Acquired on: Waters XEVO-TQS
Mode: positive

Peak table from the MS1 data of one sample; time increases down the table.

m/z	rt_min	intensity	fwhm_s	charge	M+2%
164.868	8.96	1.3e7	6	-	-
705.313	8.96	1.2e7	11	-	-
167.173	8.96	1.2e7	14	-	-
68.551	8.96	1.2e7	5	-	-
110.819	8.97	1.3e7	13	-	-
66.950	8.97	1.3e7	6	-	-
248.818	8.97	1.3e7	14	-	-
174.986	8.97	1.2e7	5	-	-
282.627	8.99	1.6e7	153	-	-
278.401	8.99	1.6e7	106	-	-
240.493	8.99	1.5e7	23	-	-
106.849	8.99	1.5e7	143	-	-
56.960	8.99	1.4e7	7	-	-
586.492	8.99	1.2e7	8	-	-
241.006	8.99	1.2e7	7	-	-
705.185	8.99	1.2e7	5	-	-
279.553	8.99	1.2e7	7	-	-
119.144	8.99	1.2e7	16	-	-
165.124	9.01	1.3e7	32	-	-
259.127	9.01	1.1e7	6	-	-
135.026	9.02	1.8e7	194	-	-
249.138	9.02	1.5e7	87	-	-
294.921	9.02	1.3e7	11	-	-
90.774	9.04	1.5e7	12	-	-
90.902	9.04	1.4e7	39	-	-
92.824	9.04	1.2e7	12	-	-
294.857	9.04	1.1e7	5	-	-
96.858	9.06	1.7e7	309	-	-
111.203	9.06	1.4e7	37	-	-
178.892	9.06	1.4e7	6	-	-
130.095	9.06	1.2e7	10	-	-
96.666	9.06	1.2e7	28	-	-
94.617	9.07	1.8e7	131	-	-
279.489	9.07	1.6e7	236	-	-
106.208	9.07	1.3e7	11	-	-
161.026	9.07	1.3e7	5	-	-
94.553	9.07	1.3e7	4	-	-
104.991	9.07	1.3e7	8	-	-
248.882	9.07	1.2e7	29	-	-
162.947	9.09	1.6e7	66	-	-
